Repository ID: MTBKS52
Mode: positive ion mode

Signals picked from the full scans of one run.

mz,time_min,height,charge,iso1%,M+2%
549.501,16.60,3.7e1,-,-,-
469.917,16.60,3.1e1,-,-,-
158.961,16.61,7.1e1,-,-,-
406.324,16.61,7.0e1,-,-,-
610.609,16.61,6.8e1,-,-,-
362.916,16.61,5.1e1,-,-,-
692.672,16.61,4.9e1,-,-,-
535.489,16.61,3.3e1,-,-,-
487.350,16.61,2.7e1,-,-,-
480.436,16.61,2.1e1,-,-,-
186.144,16.61,1.8e1,-,-,-
772.737,16.61,1.4e1,-,-,-
609.597,16.62,5.8e1,-,-,-
688.648,16.62,5.6e1,-,-,-
661.627,16.62,4.8e1,-,-,-
508.468,16.62,4.6e1,-,-,-
521.473,16.62,2.7e1,-,-,-
662.635,16.62,7.8e1,-,-,-
621.598,16.62,6.6e1,-,-,-
628.564,16.62,5.6e1,-,-,-
656.583,16.62,4.8e1,-,-,-
551.528,16.62,4.3e1,-,-,-
518.464,16.62,2.6e1,-,-,-
505.431,16.62,2.3e1,-,-,-
675.636,16.63,4.3e1,-,-,-
627.553,16.63,3.6e1,-,-,-
338.336,16.63,3.3e1,-,-,-
447.901,16.63,2.0e1,-,-,-
641.651,16.63,1.8e1,-,-,-
784.743,16.63,1.8e1,-,-,-
449.346,16.63,1.6e1,-,-,-
538.520,16.64,7.5e1,-,-,-
595.571,16.64,6.3e1,-,-,-
690.668,16.64,6.1e1,-,-,-
529.406,16.64,5.2e1,-,-,-
645.595,16.64,4.8e1,-,-,-
746.719,16.64,3.3e1,-,-,-
599.500,16.64,3.2e1,-,-,-
494.459,16.64,3.1e1,-,-,-
802.743,16.64,2.8e1,-,-,-
454.428,16.64,1.5e1,-,-,-
905.740,16.65,5.7e1,-,-,-
510.481,16.65,5.0e1,-,-,-
625.631,16.65,3.4e1,-,-,-
353.288,16.65,3.2e1,-,-,-
399.312,16.65,2.2e1,-,-,-
672.623,16.66,5.6e1,-,-,-
567.553,16.66,5.2e1,-,-,-
700.655,16.66,4.1e1,-,-,-
586.520,16.66,4.0e1,-,-,-
443.318,16.66,3.1e1,-,-,-
686.624,16.67,4.9e1,-,-,-
698.639,16.67,4.5e1,-,-,-
584.591,16.67,3.7e1,-,-,-
694.705,16.67,2.9e1,-,-,-
710.632,16.67,2.1e1,-,-,-
938.743,16.67,1.8e1,-,-,-
643.581,16.68,4.2e1,-,-,-
422.306,16.68,2.3e1,-,-,-
304.970,16.68,1.5e1,-,-,-
436.340,16.68,6.2e1,-,-,-
540.539,16.68,6.1e1,-,-,-
526.522,16.68,6.0e1,-,-,-
547.491,16.68,3.8e1,-,-,-
587.513,16.68,3.6e1,-,-,-
736.690,16.68,2.8e1,-,-,-
326.873,16.68,1.9e1,-,-,-
427.311,16.68,1.8e1,-,-,-
483.460,16.68,1.7e1,-,-,-
588.536,16.69,6.2e1,-,-,-
612.626,16.69,3.4e1,-,-,-
397.309,16.69,3.3e1,-,-,-
666.810,16.69,2.0e1,-,-,-
783.571,16.70,6.6e1,-,-,-
563.516,16.70,5.4e1,-,-,-
624.187,16.70,4.1e1,-,-,-
338.339,16.70,2.9e1,-,-,-
638.631,16.71,7.0e1,-,-,-
658.609,16.71,6.4e1,-,-,-
612.165,16.71,4.6e1,-,-,-
523.487,16.71,3.6e1,-,-,-
745.674,16.71,2.1e1,-,-,-
610.170,16.72,8.2e1,-,-,-
614.540,16.72,5.1e1,-,-,-
532.473,16.72,4.7e1,-,-,-
611.182,16.72,4.7e1,-,-,-
586.513,16.72,4.6e1,-,-,-
705.685,16.72,3.5e1,-,-,-
527.523,16.72,2.3e1,-,-,-
519.446,16.72,2.1e1,-,-,-
838.830,16.72,1.9e1,-,-,-
538.510,16.73,7.4e1,-,-,-
633.594,16.73,6.0e1,-,-,-
548.503,16.73,5.6e1,-,-,-
577.531,16.73,5.5e1,-,-,-
570.578,16.73,4.8e1,-,-,-
906.750,16.73,4.5e1,-,-,-
539.516,16.73,4.4e1,-,-,-
673.616,16.73,3.7e1,-,-,-
549.507,16.73,3.5e1,-,-,-
627.540,16.73,3.1e1,-,-,-
492.442,16.73,2.5e1,-,-,-
802.766,16.73,2.5e1,-,-,-
557.450,16.73,1.9e1,-,-,-
617.562,16.73,5.2e1,-,-,-
565.537,16.73,5.1e1,-,-,-
553.536,16.73,5.0e1,-,-,-
702.655,16.73,4.2e1,-,-,-
469.922,16.73,3.4e1,-,-,-
570.463,16.73,2.5e1,-,-,-
103.958,16.73,2.1e1,-,-,-
742.693,16.73,1.8e1,-,-,-
621.587,16.74,7.6e1,-,-,-
644.599,16.74,6.4e1,-,-,-
567.544,16.74,4.8e1,-,-,-
143.064,16.74,2.8e1,-,-,-
744.714,16.74,2.5e1,-,-,-
480.444,16.74,2.2e1,-,-,-
385.284,16.74,1.7e1,-,-,-
870.739,16.74,1.6e1,-,-,-
609.596,16.75,6.5e1,-,-,-
560.504,16.75,5.9e1,-,-,-
600.532,16.75,4.9e1,-,-,-
611.612,16.75,3.9e1,-,-,-
514.518,16.75,2.3e1,-,-,-
505.421,16.75,2.0e1,-,-,-
170.093,16.75,1.6e1,-,-,-
401.278,16.75,1.5e1,-,-,-
676.646,16.76,6.0e1,1,54,-
534.490,16.76,5.5e1,-,-,-
362.919,16.76,5.3e1,-,-,-
615.544,16.76,4.5e1,-,-,-
535.482,16.76,3.4e1,-,-,-
712.652,16.76,3.1e1,-,-,-
673.857,16.76,1.5e1,-,-,-
664.648,16.77,7.4e1,-,-,-
391.273,16.77,6.1e1,-,-,-
659.602,16.77,6.1e1,-,-,-
676.661,16.77,5.8e1,-,-,-
649.633,16.77,5.2e1,-,-,-
651.636,16.77,4.3e1,-,-,-
599.517,16.77,4.0e1,-,-,-
520.471,16.77,3.5e1,-,-,-
129.987,16.77,3.1e1,-,-,-
702.862,16.77,3.1e1,-,-,-
710.628,16.77,2.8e1,-,-,-
645.584,16.78,4.6e1,-,-,-
629.561,16.78,4.4e1,-,-,-
572.500,16.78,4.3e1,-,-,-
583.584,16.78,4.2e1,-,-,-
657.600,16.78,3.7e1,-,-,-
795.586,16.78,3.3e1,-,-,-
541.535,16.78,3.1e1,-,-,-
143.064,16.78,2.4e1,-,-,-
509.473,16.78,2.2e1,-,-,-
624.179,16.78,2.1e1,-,-,-
647.611,16.79,6.6e1,-,-,-
623.606,16.79,6.6e1,-,-,-
686.628,16.79,5.4e1,-,-,-
670.598,16.79,4.9e1,-,-,-
561.495,16.79,4.4e1,-,-,-
675.629,16.79,3.8e1,-,-,-
523.494,16.79,3.4e1,-,-,-
557.471,16.79,2.4e1,-,-,-
447.893,16.79,2.3e1,-,-,-
490.425,16.79,1.9e1,-,-,-
738.675,16.79,1.5e1,-,-,-
524.508,16.79,7.5e1,-,-,-
633.589,16.79,6.3e1,-,-,-
265.959,16.79,6.0e1,-,-,-
579.555,16.79,5.9e1,-,-,-
663.636,16.79,5.1e1,-,-,-
665.650,16.79,4.3e1,-,-,-
718.695,16.79,3.8e1,-,-,-
506.443,16.79,3.5e1,-,-,-
494.459,16.79,3.3e1,-,-,-
545.463,16.79,3.2e1,-,-,-
655.569,16.79,3.2e1,-,-,-
399.304,16.79,2.7e1,-,-,-
585.498,16.79,2.2e1,-,-,-
644.587,16.80,7.4e1,-,-,-
524.502,16.80,7.0e1,-,-,-
595.571,16.80,6.1e1,-,-,-
567.556,16.80,5.5e1,-,-,-
631.576,16.80,5.1e1,-,-,-
642.579,16.80,5.0e1,-,-,-
643.577,16.80,4.9e1,-,-,-
569.568,16.80,4.1e1,-,-,-
558.476,16.80,3.2e1,-,-,-
544.474,16.80,2.9e1,-,-,-
186.146,16.80,2.3e1,-,-,-
407.321,16.80,2.0e1,-,-,-
466.420,16.80,1.9e1,-,-,-
603.536,16.81,6.2e1,-,-,-
690.670,16.81,5.5e1,-,-,-
906.752,16.81,4.9e1,-,-,-
704.686,16.81,4.3e1,-,-,-
539.518,16.81,3.7e1,-,-,-
612.608,16.81,3.4e1,-,-,-
728.689,16.81,2.9e1,-,-,-
527.519,16.81,2.5e1,-,-,-
500.498,16.81,2.2e1,-,-,-
577.534,16.82,5.3e1,-,-,-
551.515,16.82,5.2e1,-,-,-
547.479,16.82,3.8e1,-,-,-
149.021,16.82,1.7e1,-,-,-
554.547,16.83,7.9e1,-,-,-
579.548,16.83,6.2e1,-,-,-
630.570,16.83,6.1e1,-,-,-
540.531,16.83,6.0e1,-,-,-
649.615,16.83,5.4e1,-,-,-
533.472,16.83,2.8e1,-,-,-
660.619,16.84,8.0e1,-,-,-
609.596,16.84,6.8e1,-,-,-
686.641,16.84,5.6e1,-,-,-
640.574,16.84,4.3e1,-,-,-
716.681,16.84,3.7e1,-,-,-
482.450,16.84,2.9e1,-,-,-
525.510,16.84,2.7e1,-,-,-
571.495,16.84,2.5e1,-,-,-
392.284,16.84,2.4e1,-,-,-
485.367,16.84,2.1e1,-,-,-
505.428,16.84,2.1e1,-,-,-
457.320,16.84,1.9e1,-,-,-
565.530,16.84,6.1e1,-,-,-
795.576,16.84,5.4e1,-,-,-
563.517,16.84,5.4e1,-,-,-
549.499,16.84,4.5e1,-,-,-
597.606,16.84,4.2e1,-,-,-
496.474,16.84,4.2e1,-,-,-
601.515,16.84,4.1e1,-,-,-
674.634,16.85,7.2e1,-,-,-
676.648,16.85,6.7e1,-,-,-
651.632,16.85,5.3e1,-,-,-
642.571,16.85,5.2e1,-,-,-
704.659,16.85,5.2e1,-,-,-
700.647,16.85,4.1e1,-,-,-
558.490,16.85,3.8e1,-,-,-
691.658,16.85,3.7e1,-,-,-
484.467,16.85,2.9e1,-,-,-
313.230,16.85,1.8e1,-,-,-
534.494,16.86,4.9e1,-,-,-
699.623,16.86,3.3e1,-,-,-
506.455,16.86,3.2e1,-,-,-
685.617,16.86,3.2e1,-,-,-
556.568,16.86,2.8e1,-,-,-
399.301,16.86,2.8e1,-,-,-
103.954,16.86,1.8e1,-,-,-
512.507,16.87,5.0e1,-,-,-
508.471,16.87,4.5e1,-,-,-
684.617,16.87,3.9e1,-,-,-
639.531,16.87,2.9e1,-,-,-
521.459,16.87,2.5e1,-,-,-
383.278,16.87,1.7e1,-,-,-
102.086,16.87,1.7e1,-,-,-
605.869,16.87,1.7e1,-,-,-
470.453,16.87,1.7e1,-,-,-
326.860,16.87,1.5e1,-,-,-
905.725,16.88,7.1e1,-,-,-
595.578,16.88,6.2e1,-,-,-
661.627,16.88,4.3e1,-,-,-
712.647,16.88,2.9e1,-,-,-
478.424,16.88,1.8e1,-,-,-
341.266,16.88,1.6e1,-,-,-
638.639,16.89,7.2e1,-,-,-
688.649,16.89,6.6e1,-,-,-
635.601,16.89,6.1e1,-,-,-
574.522,16.89,6.1e1,-,-,-
575.514,16.89,4.2e1,-,-,-
572.498,16.89,3.8e1,-,-,-
562.522,16.90,8.4e1,-,-,-
614.542,16.90,5.5e1,-,-,-
496.466,16.90,4.2e1,-,-,-
469.911,16.90,3.3e1,-,-,-
482.460,16.90,2.7e1,-,-,-
583.494,16.90,2.3e1,-,-,-
480.441,16.90,2.2e1,-,-,-
502.434,16.90,2.0e1,-,-,-
471.333,16.90,1.7e1,-,-,-
535.481,16.90,4.2e1,-,-,-
583.585,16.90,4.1e1,-,-,-
469.920,16.90,3.0e1,-,-,-
575.385,16.90,1.8e1,-,-,-
538.525,16.91,7.4e1,-,-,-
579.542,16.91,6.5e1,-,-,-
702.668,16.91,5.8e1,-,-,-
672.627,16.91,5.6e1,-,-,-
642.585,16.91,5.6e1,-,-,-
567.546,16.91,5.5e1,-,-,-
539.518,16.91,5.1e1,-,-,-
704.677,16.91,4.5e1,-,-,-
527.508,16.91,3.1e1,-,-,-
355.277,16.91,2.1e1,-,-,-
607.581,16.92,6.6e1,-,-,-
547.487,16.92,3.9e1,-,-,-
520.470,16.92,3.8e1,-,-,-
544.116,16.92,3.2e1,-,-,-
723.635,16.92,2.7e1,-,-,-
514.517,16.92,2.2e1,-,-,-
752.686,16.92,2.1e1,-,-,-
537.897,16.92,2.0e1,-,-,-
553.539,16.93,5.2e1,-,-,-
507.449,16.93,2.9e1,-,-,-
699.634,16.93,2.5e1,-,-,-
695.717,16.93,2.0e1,-,-,-
741.835,16.93,1.7e1,-,-,-
427.291,16.93,1.7e1,-,-,-
630.580,16.94,7.6e1,-,-,-
690.661,16.94,6.3e1,-,-,-
633.592,16.94,5.7e1,-,-,-
615.535,16.94,5.5e1,-,-,-
532.466,16.94,4.6e1,-,-,-
443.328,16.94,2.9e1,-,-,-
557.450,16.94,2.9e1,-,-,-
492.442,16.94,2.7e1,-,-,-
362.924,16.95,6.2e1,-,-,-
666.669,16.95,6.0e1,-,-,-
672.616,16.95,6.0e1,-,-,-
534.479,16.95,5.5e1,-,-,-
670.606,16.95,5.5e1,-,-,-
629.561,16.95,4.5e1,-,-,-
716.691,16.95,4.4e1,-,-,-
535.491,16.95,3.6e1,-,-,-
146.975,16.95,3.3e1,-,-,-
703.662,16.95,3.2e1,-,-,-
504.448,16.95,2.9e1,-,-,-
129.983,16.95,2.7e1,-,-,-
621.593,16.95,7.4e1,-,-,-
643.580,16.95,4.8e1,-,-,-
506.459,16.95,3.2e1,-,-,-
795.577,16.95,2.7e1,-,-,-
838.819,16.95,2.6e1,-,-,-
797.601,16.95,2.4e1,-,-,-
470.459,16.95,2.1e1,-,-,-
313.226,16.95,2.1e1,-,-,-
536.503,16.96,7.4e1,-,-,-
577.535,16.96,5.1e1,-,-,-
706.695,16.96,4.3e1,-,-,-
685.617,16.96,3.3e1,-,-,-
401.937,16.96,2.3e1,-,-,-
447.889,16.96,2.2e1,-,-,-
505.432,16.96,2.0e1,-,-,-
662.633,16.97,7.4e1,-,-,-
628.564,16.97,6.8e1,-,-,-
522.489,16.97,5.3e1,-,-,-
546.487,16.97,4.7e1,-,-,-
603.553,16.97,4.7e1,-,-,-
556.546,16.97,4.2e1,-,-,-
710.628,16.97,3.8e1,1,73,-
625.636,16.97,3.4e1,-,-,-
586.523,16.98,4.5e1,-,-,-
487.355,16.98,2.7e1,-,-,-
741.868,16.98,1.7e1,-,-,-
612.617,16.99,2.9e1,-,-,-
557.432,16.99,2.5e1,-,-,-
701.654,16.99,2.4e1,-,-,-
905.735,17.01,6.3e1,-,-,-
226.176,17.01,4.1e1,-,-,-
254.243,17.01,5.9e1,-,-,-
193.152,17.01,4.7e1,-,-,-
184.162,17.01,2.4e1,-,-,-
394.317,17.01,2.4e1,-,-,-
906.750,17.02,7.2e1,-,-,-
392.303,17.02,7.1e1,-,-,-
268.260,17.02,6.1e1,-,-,-
282.269,17.02,5.5e1,-,-,-
240.226,17.02,4.8e1,-,-,-
211.165,17.02,4.2e1,-,-,-
249.168,17.02,3.4e1,-,-,-
212.195,17.02,3.4e1,-,-,-
498.893,17.05,5.0e1,-,-,-
716.688,17.05,3.7e1,-,-,-
537.897,17.05,2.3e1,-,-,-
186.142,17.06,2.0e1,-,-,-
591.543,17.07,6.9e1,-,-,-
551.517,17.07,6.2e1,-,-,-
730.695,17.07,5.0e1,-,-,-
535.488,17.07,4.8e1,-,-,-
641.561,17.07,3.8e1,-,-,-
511.488,17.07,3.7e1,-,-,-
492.436,17.07,2.6e1,-,-,-
731.717,17.07,2.1e1,-,-,-
672.628,17.08,7.7e1,-,-,-
534.482,17.08,6.7e1,-,-,-
670.614,17.08,6.1e1,-,-,-
656.591,17.08,5.8e1,-,-,-
157.081,17.08,4.7e1,-,-,-
487.353,17.08,4.7e1,-,-,-
411.331,17.08,2.8e1,-,-,-
326.871,17.08,2.3e1,-,-,-
605.873,17.08,2.3e1,-,-,-
143.063,17.08,2.1e1,-,-,-
327.242,17.08,1.9e1,-,-,-
540.529,17.09,7.6e1,1,49,-
692.673,17.09,7.1e1,-,-,-
605.558,17.09,7.0e1,-,-,-
617.555,17.09,6.1e1,-,-,-
522.485,17.09,6.0e1,-,-,-
597.591,17.09,5.7e1,-,-,-
703.660,17.09,4.4e1,-,-,-
